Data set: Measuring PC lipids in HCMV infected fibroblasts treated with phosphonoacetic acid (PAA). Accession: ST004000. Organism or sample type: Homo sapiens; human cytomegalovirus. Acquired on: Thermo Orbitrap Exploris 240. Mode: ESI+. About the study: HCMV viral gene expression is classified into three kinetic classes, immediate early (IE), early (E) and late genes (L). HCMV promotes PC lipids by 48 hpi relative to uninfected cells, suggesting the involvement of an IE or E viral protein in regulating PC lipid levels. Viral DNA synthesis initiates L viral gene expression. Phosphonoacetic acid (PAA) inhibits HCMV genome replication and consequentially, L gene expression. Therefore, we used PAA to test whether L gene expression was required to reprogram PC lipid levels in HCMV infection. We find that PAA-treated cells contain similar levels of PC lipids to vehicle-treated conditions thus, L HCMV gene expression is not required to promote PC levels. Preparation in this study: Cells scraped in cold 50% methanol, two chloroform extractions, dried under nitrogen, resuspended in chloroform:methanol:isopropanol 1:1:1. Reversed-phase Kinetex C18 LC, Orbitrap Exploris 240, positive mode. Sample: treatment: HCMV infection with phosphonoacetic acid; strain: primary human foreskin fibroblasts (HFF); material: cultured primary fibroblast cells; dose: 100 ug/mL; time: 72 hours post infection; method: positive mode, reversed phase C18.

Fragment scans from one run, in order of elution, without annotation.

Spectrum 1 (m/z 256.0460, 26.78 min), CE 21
mass_to_charge 256.046; ab 100,
mass_to_charge 194.009; ab 81,
mass_to_charge 88.076; ab 50

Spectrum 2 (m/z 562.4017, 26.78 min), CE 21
mass_to_charge 562.401; ab 25,
mass_to_charge 88.112; ab 100

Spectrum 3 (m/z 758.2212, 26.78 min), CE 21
mass_to_charge 758.221; ab 100,
mass_to_charge 562.135; ab 3,
mass_to_charge 503.108; ab 15,
mass_to_charge 429.089; ab 14,
mass_to_charge 415.036; ab 12,
mass_to_charge 359.027; ab 16,
mass_to_charge 355.070; ab 14,
mass_to_charge 341.018; ab 9,
mass_to_charge 299.062; ab 29,
mass_to_charge 290.263; ab 3,
mass_to_charge 281.051; ab 10,
mass_to_charge 267.030; ab 3,
mass_to_charge 239.095; ab 5,
mass_to_charge 225.043; ab 6,
mass_to_charge 221.084; ab 9,
mass_to_charge 184.073; ab 6,
mass_to_charge 167.056; ab 3,
mass_to_charge 149.045; ab 8

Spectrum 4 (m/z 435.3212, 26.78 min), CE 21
mass_to_charge 385.958; ab 100,
mass_to_charge 314.073; ab 92,
mass_to_charge 295.850; ab 88,
mass_to_charge 171.183; ab 90,
mass_to_charge 134.937; ab 77,
mass_to_charge 67.982; ab 89,
mass_to_charge 53.083; ab 88,
mass_to_charge 53.077; ab 75

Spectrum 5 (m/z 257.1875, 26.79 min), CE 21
mass_to_charge 257.188; ab 100,
mass_to_charge 88.076; ab 8

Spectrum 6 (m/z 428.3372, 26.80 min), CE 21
mass_to_charge 428.336; ab 50,
mass_to_charge 419.945; ab 16,
mass_to_charge 391.184; ab 16,
mass_to_charge 382.331; ab 20,
mass_to_charge 359.028; ab 42,
mass_to_charge 357.312; ab 17,
mass_to_charge 336.326; ab 33,
mass_to_charge 319.300; ab 25,
mass_to_charge 203.086; ab 100,
mass_to_charge 193.059; ab 16,
mass_to_charge 146.936; ab 20,
mass_to_charge 100.860; ab 14,
mass_to_charge 74.938; ab 18,
mass_to_charge 65.010; ab 16,
mass_to_charge 62.925; ab 17

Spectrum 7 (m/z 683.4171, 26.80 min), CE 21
mass_to_charge 550.359; ab 26,
mass_to_charge 545.811; ab 29,
mass_to_charge 429.088; ab 100,
mass_to_charge 359.028; ab 41,
mass_to_charge 355.070; ab 55,
mass_to_charge 341.018; ab 25,
mass_to_charge 313.238; ab 30,
mass_to_charge 294.054; ab 27,
mass_to_charge 225.043; ab 30,
mass_to_charge 216.145; ab 25,
mass_to_charge 210.270; ab 23,
mass_to_charge 201.112; ab 38,
mass_to_charge 144.072; ab 25,
mass_to_charge 85.993; ab 24,
mass_to_charge 77.067; ab 25

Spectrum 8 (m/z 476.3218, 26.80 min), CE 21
mass_to_charge 449.254; ab 14,
mass_to_charge 420.238; ab 27,
mass_to_charge 364.176; ab 59,
mass_to_charge 363.171; ab 40,
mass_to_charge 308.113; ab 16,
mass_to_charge 307.110; ab 20,
mass_to_charge 158.964; ab 31,
mass_to_charge 81.001; ab 13,
mass_to_charge 74.096; ab 100,
mass_to_charge 70.975; ab 12

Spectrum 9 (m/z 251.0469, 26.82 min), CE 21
mass_to_charge 251.047; ab 100,
mass_to_charge 233.189; ab 2,
mass_to_charge 92.883; ab 1,
mass_to_charge 85.923; ab 1,
mass_to_charge 71.912; ab 1,
mass_to_charge 60.014; ab 1,
mass_to_charge 50.069; ab 1

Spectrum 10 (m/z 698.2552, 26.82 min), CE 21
mass_to_charge 698.255; ab 100,
mass_to_charge 612.857; ab 18,
mass_to_charge 436.529; ab 19,
mass_to_charge 299.063; ab 28,
mass_to_charge 295.103; ab 35,
mass_to_charge 239.095; ab 30,
mass_to_charge 225.043; ab 23,
mass_to_charge 221.085; ab 28,
mass_to_charge 216.075; ab 16,
mass_to_charge 195.865; ab 24,
mass_to_charge 184.862; ab 17,
mass_to_charge 165.941; ab 19

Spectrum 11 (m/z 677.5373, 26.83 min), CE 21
mass_to_charge 583.004; ab 17,
mass_to_charge 435.704; ab 18,
mass_to_charge 317.805; ab 16,
mass_to_charge 224.020; ab 23,
mass_to_charge 203.085; ab 100,
mass_to_charge 143.168; ab 17,
mass_to_charge 109.868; ab 14,
mass_to_charge 104.901; ab 15,
mass_to_charge 103.083; ab 19,
mass_to_charge 102.015; ab 17

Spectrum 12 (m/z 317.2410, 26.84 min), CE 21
mass_to_charge 299.162; ab 10,
mass_to_charge 291.874; ab 11,
mass_to_charge 183.008; ab 10,
mass_to_charge 157.888; ab 10,
mass_to_charge 102.128; ab 100,
mass_to_charge 83.078; ab 9

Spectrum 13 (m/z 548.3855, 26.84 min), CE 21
mass_to_charge 548.388; ab 46,
mass_to_charge 498.503; ab 6,
mass_to_charge 283.138; ab 6,
mass_to_charge 252.974; ab 7,
mass_to_charge 169.987; ab 5,
mass_to_charge 74.096; ab 100

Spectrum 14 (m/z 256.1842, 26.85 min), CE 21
mass_to_charge 256.184; ab 100,
mass_to_charge 194.010; ab 8

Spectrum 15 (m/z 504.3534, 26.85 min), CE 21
mass_to_charge 362.908; ab 15,
mass_to_charge 156.835; ab 15,
mass_to_charge 140.976; ab 14,
mass_to_charge 130.843; ab 15,
mass_to_charge 102.907; ab 13,
mass_to_charge 102.128; ab 100,
mass_to_charge 68.044; ab 17

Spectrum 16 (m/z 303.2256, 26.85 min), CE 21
mass_to_charge 237.134; ab 23,
mass_to_charge 151.893; ab 15,
mass_to_charge 102.128; ab 100,
mass_to_charge 50.071; ab 16

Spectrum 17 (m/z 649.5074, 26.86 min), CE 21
mass_to_charge 285.001; ab 75,
mass_to_charge 208.114; ab 93,
mass_to_charge 196.898; ab 75,
mass_to_charge 171.858; ab 100,
mass_to_charge 134.943; ab 82,
mass_to_charge 102.128; ab 99,
mass_to_charge 87.966; ab 75,
mass_to_charge 71.001; ab 83

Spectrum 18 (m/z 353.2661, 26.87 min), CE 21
mass_to_charge 353.267; ab 100,
mass_to_charge 203.086; ab 16,
mass_to_charge 188.044; ab 3,
mass_to_charge 169.043; ab 4,
mass_to_charge 158.964; ab 4,
mass_to_charge 103.883; ab 3,
mass_to_charge 80.990; ab 3,
mass_to_charge 80.948; ab 14,
mass_to_charge 52.070; ab 3

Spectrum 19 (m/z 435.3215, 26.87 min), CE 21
mass_to_charge 202.067; ab 100,
mass_to_charge 174.045; ab 48,
mass_to_charge 112.886; ab 50,
mass_to_charge 86.910; ab 46,
mass_to_charge 81.105; ab 53

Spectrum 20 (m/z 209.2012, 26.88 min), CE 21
mass_to_charge 209.201; ab 100,
mass_to_charge 167.034; ab 1,
mass_to_charge 149.023; ab 3,
mass_to_charge 135.081; ab 1

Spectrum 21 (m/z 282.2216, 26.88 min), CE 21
mass_to_charge 282.222; ab 100,
mass_to_charge 158.758; ab 3,
mass_to_charge 142.322; ab 3,
mass_to_charge 113.785; ab 3,
mass_to_charge 64.948; ab 2,
mass_to_charge 64.437; ab 2

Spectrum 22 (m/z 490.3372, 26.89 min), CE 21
mass_to_charge 342.697; ab 44,
mass_to_charge 332.083; ab 46,
mass_to_charge 282.830; ab 43,
mass_to_charge 234.876; ab 41,
mass_to_charge 100.112; ab 100,
mass_to_charge 88.112; ab 94,
mass_to_charge 84.010; ab 42,
mass_to_charge 82.103; ab 49

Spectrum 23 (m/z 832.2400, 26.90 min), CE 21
mass_to_charge 832.240; ab 100,
mass_to_charge 741.782; ab 5,
mass_to_charge 689.625; ab 5,
mass_to_charge 453.850; ab 5,
mass_to_charge 429.088; ab 9,
mass_to_charge 415.036; ab 10,
mass_to_charge 359.029; ab 5,
mass_to_charge 355.069; ab 58,
mass_to_charge 341.018; ab 7,
mass_to_charge 299.063; ab 15,
mass_to_charge 281.050; ab 10,
mass_to_charge 239.095; ab 8,
mass_to_charge 225.044; ab 6,
mass_to_charge 221.085; ab 8,
mass_to_charge 149.045; ab 7,
mass_to_charge 130.876; ab 5

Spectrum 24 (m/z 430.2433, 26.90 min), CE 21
mass_to_charge 430.241; ab 76,
mass_to_charge 311.295; ab 100,
mass_to_charge 305.379; ab 9,
mass_to_charge 220.786; ab 7,
mass_to_charge 215.230; ab 7,
mass_to_charge 208.952; ab 7,
mass_to_charge 203.085; ab 43,
mass_to_charge 158.964; ab 97,
mass_to_charge 74.090; ab 8,
mass_to_charge 64.977; ab 11

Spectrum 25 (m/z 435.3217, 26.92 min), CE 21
mass_to_charge 197.045; ab 74,
mass_to_charge 164.920; ab 100,
mass_to_charge 151.934; ab 87,
mass_to_charge 109.978; ab 78,
mass_to_charge 66.094; ab 86

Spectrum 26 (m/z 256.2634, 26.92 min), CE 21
mass_to_charge 256.263; ab 100,
mass_to_charge 88.076; ab 1

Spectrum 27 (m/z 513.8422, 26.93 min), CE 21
mass_to_charge 127.116; ab 89,
mass_to_charge 123.848; ab 78,
mass_to_charge 89.060; ab 100,
mass_to_charge 79.011; ab 88

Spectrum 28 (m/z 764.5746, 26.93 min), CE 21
mass_to_charge 764.577; ab 50,
mass_to_charge 708.461; ab 8,
mass_to_charge 685.715; ab 8,
mass_to_charge 450.865; ab 8,
mass_to_charge 173.197; ab 8,
mass_to_charge 158.964; ab 16,
mass_to_charge 140.152; ab 7,
mass_to_charge 131.171; ab 7,
mass_to_charge 118.937; ab 7,
mass_to_charge 102.128; ab 100,
mass_to_charge 93.085; ab 7

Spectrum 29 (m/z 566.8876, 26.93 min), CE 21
mass_to_charge 554.195; ab 56,
mass_to_charge 430.913; ab 100,
mass_to_charge 324.062; ab 65,
mass_to_charge 261.081; ab 59,
mass_to_charge 240.068; ab 60,
mass_to_charge 126.964; ab 58,
mass_to_charge 102.128; ab 77

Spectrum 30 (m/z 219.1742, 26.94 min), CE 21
mass_to_charge 219.211; ab 3,
mass_to_charge 219.174; ab 100,
mass_to_charge 219.138; ab 7
